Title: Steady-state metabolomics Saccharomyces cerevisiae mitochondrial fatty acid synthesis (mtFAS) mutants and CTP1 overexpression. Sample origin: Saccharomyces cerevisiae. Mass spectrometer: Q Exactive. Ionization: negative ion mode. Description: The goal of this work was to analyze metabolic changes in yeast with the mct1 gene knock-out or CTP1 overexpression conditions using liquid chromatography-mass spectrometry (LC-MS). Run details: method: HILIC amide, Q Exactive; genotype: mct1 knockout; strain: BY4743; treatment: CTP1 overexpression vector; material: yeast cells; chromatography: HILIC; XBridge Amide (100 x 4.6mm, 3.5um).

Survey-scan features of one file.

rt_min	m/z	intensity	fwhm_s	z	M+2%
6.38	83.025	6.1e6	12	-	-
6.38	82.030	2.0e6	1	-	-
6.40	176.002	3.3e6	4	1	-
6.40	98.025	3.0e6	7	-	-
6.40	82.030	2.1e6	1	-	-
6.42	134.048	3.5e6	5	-	-
6.42	82.030	1.8e6	2	-	-
6.43	85.004	2.5e6	21	-	-
6.48	133.052	2.2e6	6	-	-
6.48	82.030	1.9e6	3	-	-
6.51	83.025	4.6e6	2	-	-
6.51	133.052	2.5e6	2	1	-
6.51	135.032	3.0e6	14	-	-
6.52	133.052	1.6e6	2	-	-
6.54	134.048	3.0e6	6	-	-
6.58	144.103	3.2e6	8	1	-
6.59	134.048	2.9e6	13	-	-
6.61	82.030	1.6e6	7	-	-
6.62	130.041	9.1e6	15	-	-
6.62	83.025	4.4e6	10	-	-
6.62	133.052	2.4e6	6	-	-
6.62	215.083	4.1e6	9	1	4
6.65	133.052	1.9e6	2	-	-
6.66	88.041	3.5e6	5	1	-
6.66	318.029	3.0e6	3	1	-
6.70	133.052	2.2e6	3	-	-
6.72	229.119	2.1e6	2	-	-
6.72	336.076	2.0e6	5	-	-
6.73	83.025	4.1e6	1	-	-
6.73	133.052	1.7e6	2	-	-
6.74	406.117	1.5e6	9	-	-
6.75	133.052	2.2e6	1	-	-
6.75	114.937	1.7e6	2	-	-
6.76	111.020	7.5e6	2	-	-
6.76	116.929	6.1e6	26	-	-
6.76	180.067	4.1e6	6	-	-
6.76	136.892	2.8e6	1	-	-
6.76	172.062	2.8e6	5	1	-
6.76	115.921	2.3e6	2	-	-
6.76	272.997	1.9e6	2	-	-
